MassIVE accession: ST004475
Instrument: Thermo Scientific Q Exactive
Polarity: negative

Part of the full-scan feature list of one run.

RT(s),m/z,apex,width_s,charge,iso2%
774,148.033,3.5e4,16,-,-
774,83.001,3.2e4,6,-,-
775,74.033,1.5e4,21,-,-
775,159.894,2.3e4,8,-,-
775,160.893,2.0e4,9,-,-
775,156.895,1.6e4,9,-,-
775,164.895,1.4e4,7,-,-
776,162.893,3.0e4,8,-,-
776,175.025,2.0e4,18,-,-
777,112.041,1.6e5,3,-,-
777,184.098,1.3e5,6,-,-
777,158.082,1.2e5,3,-,-
777,92.034,1.1e5,3,-,-
777,144.067,1.1e5,3,-,-
777,94.972,8.9e4,3,-,-
777,156.997,7.6e4,3,-,-
777,105.019,6.6e4,3,-,-
777,172.098,6.3e4,3,-,-
777,127.015,5.9e4,3,-,-
777,124.040,5.6e4,3,-,-
777,123.036,3.4e4,8,-,-
777,124.052,3.3e4,3,-,-
777,162.020,3.1e4,3,-,-
777,102.020,3.1e4,4,-,-
777,154.087,2.2e4,4,-,-
777,140.072,2.1e4,26,-,-
777,158.993,2.1e4,6,-,-
777,160.061,1.9e4,4,-,-
777,255.197,1.9e4,17,-,-
777,213.113,1.9e4,27,-,-
777,74.024,1.8e4,14,-,-
777,88.040,1.7e4,8,-,-
777,230.103,1.7e4,4,-,-
777,225.004,1.7e4,11,-,-
777,115.001,1.6e4,95,-,-
777,155.046,1.6e4,5,-,-
777,120.057,1.5e4,3,-,-
777,195.103,1.6e4,5,-,-
778,121.073,5.1e4,4,-,-
778,171.911,1.8e4,13,-,-
779,118.942,1.5e4,9,-,-
779,98.956,3.0e4,9,-,-
779,217.108,2.3e4,5,-,-
780,105.955,3.5e4,4,-,-
780,200.945,1.9e4,3,-,-
781,115.921,2.9e4,13,-,-
781,220.936,1.8e4,16,-,-
781,430.390,1.5e4,6,-,-
782,134.895,1.2e5,17,-,-
782,194.906,6.3e4,14,-,-
782,114.934,3.7e4,17,-,-
782,161.936,1.7e4,13,-,-
782,159.939,7.0e4,13,-,-
782,121.039,3.9e4,6,-,-
783,117.929,8.2e4,18,-,-
783,136.892,3.9e4,13,-,-
783,161.914,1.9e4,16,-,-
783,135.895,1.5e4,11,-,-
784,83.049,4.5e4,6,-,-
784,115.080,1.5e4,47,-,-
784,145.087,1.4e5,2,-,-
784,137.036,1.4e5,2,-,-
784,94.030,1.4e5,2,-,-
784,83.001,1.3e5,2,-,-
784,122.025,1.3e5,2,-,-
784,173.082,1.2e5,2,-,-
784,94.972,1.2e5,2,-,-
784,136.040,1.2e5,2,-,-
784,106.041,1.2e5,4,-,-
784,83.049,1.1e5,4,-,-
784,116.973,1.1e5,2,-,-
784,105.019,1.1e5,2,-,-
784,124.052,1.0e5,2,-,-
784,127.015,1.0e5,2,-,-
784,100.004,9.8e4,2,-,-
784,110.036,9.4e4,2,-,-
784,150.056,9.2e4,2,-,-
784,113.000,9.1e4,3,-,-
784,108.046,8.9e4,3,-,-
784,86.025,8.8e4,2,-,-
784,146.025,8.7e4,2,-,-
784,122.061,8.7e4,2,-,-
784,159.103,8.6e4,2,-,-
784,110.025,8.5e4,2,-,-
784,125.036,8.1e4,2,-,-
784,88.004,7.9e4,3,-,-
784,153.017,7.7e4,2,-,-
784,215.051,7.7e4,3,-,-
784,92.012,7.6e4,5,-,-
784,186.113,7.6e4,5,-,-
784,142.051,7.5e4,2,-,-
784,164.042,7.3e4,2,-,-
784,102.020,7.0e4,3,-,-
784,241.108,7.0e4,2,-,-
784,130.059,7.0e4,3,-,-
784,121.073,6.9e4,8,-,-
784,144.045,6.7e4,2,-,-
784,151.051,6.4e4,2,-,-
784,72.993,6.2e4,2,-,-
784,84.022,5.8e4,2,-,-
